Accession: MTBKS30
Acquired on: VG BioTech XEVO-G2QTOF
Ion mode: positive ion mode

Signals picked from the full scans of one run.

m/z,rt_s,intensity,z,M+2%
819.279,288,4.2e2,-,-
634.222,288,4.9e2,-,-
369.119,288,6.7e2,-,-
834.285,288,5.8e2,-,-
632.213,289,5.3e2,-,-
661.267,289,6.1e2,-,-
664.235,289,4.0e2,-,-
339.107,289,3.7e2,-,-
369.117,289,4.2e2,-,-
449.113,289,4.8e2,-,-
110.019,289,4.8e2,-,-
458.204,289,3.9e2,-,-
663.264,290,1.0e3,-,-
834.272,290,5.0e2,-,-
708.288,290,4.6e2,-,-
835.290,290,4.0e2,1,-
692.229,290,9.4e2,-,-
707.297,290,1.0e3,-,-
692.221,290,8.2e2,-,-
207.157,290,4.6e2,-,-
691.246,290,1.1e3,-,-
562.415,290,4.9e2,-,-
449.103,290,5.4e2,-,-
565.211,291,8.5e2,-,-
562.407,291,5.5e2,-,-
692.231,291,7.2e2,-,-
449.115,291,4.2e2,-,-
692.219,292,3.9e2,-,-
458.204,292,3.7e2,-,-
630.202,292,8.0e2,-,-
495.162,292,5.2e2,-,-
163.039,292,6.2e2,-,-
130.967,292,3.6e2,-,-
458.212,292,5.0e2,-,-
210.157,292,4.6e2,-,-
207.162,292,3.8e2,-,-
561.164,293,8.7e2,-,-
609.154,293,7.3e2,-,-
777.257,293,7.2e2,1,22
112.018,293,4.9e2,-,-
369.117,293,7.4e2,-,-
561.155,293,6.4e2,-,-
501.223,294,8.0e2,-,-
133.097,294,4.7e2,-,-
484.215,294,4.2e2,-,-
211.167,294,4.6e2,-,-
630.209,294,4.1e2,-,-
657.163,294,6.0e2,-,-
483.190,294,6.9e2,-,-
440.195,294,4.3e2,-,-
459.230,294,3.7e2,-,-
689.222,294,3.9e2,-,-
137.099,295,3.6e2,-,-
503.272,295,3.7e2,1,-
440.209,295,6.6e2,-,-
549.127,295,9.5e2,-,-
501.205,295,6.5e2,-,-
484.196,295,3.8e2,-,-
149.129,295,3.6e2,-,-
495.159,295,6.6e2,-,-
403.168,295,4.3e2,-,-
579.154,295,9.3e2,1,-
137.095,295,6.5e2,-,-
458.221,295,5.7e2,-,-
657.180,295,4.9e2,-,-
458.204,296,6.9e2,-,-
483.190,296,4.1e2,-,-
483.216,296,4.0e2,-,-
495.175,296,6.0e2,-,-
519.185,296,5.1e2,-,-
449.106,296,5.0e2,-,-
610.162,296,3.6e2,-,-
618.241,296,8.3e2,-,-
656.158,296,7.0e2,-,-
421.174,296,5.9e2,1,-
549.112,296,5.3e2,-,-
657.175,296,4.9e2,-,-
501.205,296,5.5e2,1,-
498.257,296,6.7e2,-,-
649.205,297,6.5e2,-,-
498.269,297,4.2e2,-,-
157.121,297,4.6e2,-,-
621.244,297,6.1e2,1,-
192.141,297,3.6e2,-,-
495.164,297,8.1e2,-,-
421.185,297,8.1e2,-,-
498.251,297,6.5e2,-,-
621.256,297,9.9e2,-,-
678.261,298,8.4e2,-,-
207.064,298,7.4e2,-,-
193.160,298,5.1e2,-,-
481.223,298,4.9e2,-,-
459.221,298,1.0e3,-,-
678.271,299,5.5e2,-,-
573.296,299,6.8e2,-,-
449.115,299,5.2e2,-,-
186.957,299,3.9e2,-,-
457.214,299,3.7e2,-,-
648.212,299,9.1e2,-,-
690.222,299,7.0e2,-,-
630.288,299,6.1e2,-,-
111.020,300,1.1e3,-,-
690.238,300,4.2e2,-,-
630.273,300,5.3e2,-,-
110.020,300,4.9e2,-,-
225.148,300,3.7e2,-,-
158.961,300,9.8e2,-,-
207.065,301,6.6e2,-,-
662.244,301,3.9e2,-,-
569.123,301,3.6e2,-,-
207.062,302,7.1e2,-,-
209.154,302,4.6e2,-,-
249.147,302,3.8e2,-,-
453.269,302,4.4e2,-,-
586.249,302,1.1e3,1,22
163.041,302,3.8e2,-,-
335.117,302,1.0e3,-,-
587.249,303,4.1e2,-,-
471.275,303,3.9e2,-,-
586.262,303,4.5e2,-,-
528.206,303,6.0e2,-,-
359.279,303,4.9e2,-,-
449.109,303,3.9e2,-,-
497.169,303,8.1e2,-,-
435.259,303,5.2e2,-,-
453.269,303,4.8e2,-,-
510.190,303,6.0e2,-,-
609.153,304,8.7e2,-,-
207.061,304,4.5e2,-,-
511.194,304,4.2e2,-,-
655.163,304,3.7e2,-,-
497.179,304,4.9e2,-,-
510.181,304,5.7e2,-,-
510.197,304,4.5e2,-,-
453.261,304,4.4e2,-,-
529.204,304,4.2e2,-,-
481.188,304,3.6e2,-,-
163.039,304,4.7e2,1,-
626.180,305,9.6e2,1,-
648.288,305,6.5e2,-,-
207.066,305,5.8e2,-,-
467.245,305,6.0e2,-,-
630.258,305,7.5e2,-,-
627.172,305,4.5e2,-,-
725.374,305,4.4e2,-,-
209.156,305,4.8e2,-,-
491.170,305,4.4e2,-,-
249.153,305,7.3e2,-,-
1257.411,305,4.1e2,-,-
249.149,306,6.5e2,-,-
110.022,306,3.8e2,-,-
1257.368,306,7.0e2,-,-
529.196,306,4.7e2,-,-
510.185,306,8.4e2,-,-
1258.369,306,7.6e2,-,-
609.157,307,7.6e2,1,-
485.253,307,3.9e2,-,-
163.038,307,3.7e2,-,-
636.225,307,3.6e2,-,-
1257.404,307,4.2e2,-,-
613.191,307,7.6e2,-,-
630.177,307,3.9e2,-,-
528.196,308,9.3e2,-,-
509.166,308,6.5e2,-,-
254.158,308,3.9e2,-,-
237.128,308,3.8e2,-,-
112.017,308,5.5e2,-,-
254.155,308,4.6e2,-,-
614.214,308,3.9e2,-,-
111.020,309,8.7e2,-,-
110.022,309,4.0e2,-,-
608.132,309,3.7e2,-,-
158.961,309,1.0e3,-,-
608.146,309,6.3e2,-,-
370.170,310,5.8e2,-,-
492.173,310,5.1e2,-,-
649.177,310,4.6e2,-,-
314.149,310,6.8e2,-,-
511.196,310,3.8e2,-,-
634.196,310,3.9e2,-,-
481.204,310,4.7e2,-,-
589.143,311,7.2e2,1,-
634.213,311,7.9e2,-,-
818.283,311,7.3e2,-,-
110.021,311,4.0e2,-,-
608.154,311,6.6e2,-,-
314.138,311,1.1e3,1,-
645.252,311,5.4e2,-,-
723.364,311,4.1e2,-,-
648.203,311,4.0e2,-,-
527.197,312,4.0e2,-,-
481.183,312,8.2e2,-,-
491.182,312,6.6e2,-,-
723.356,312,5.8e2,-,-
163.038,314,4.9e2,-,-
669.191,314,4.3e2,-,-
207.068,314,7.2e2,-,-
369.117,314,3.6e2,-,-
761.260,314,9.2e2,-,-
110.020,314,4.3e2,-,-
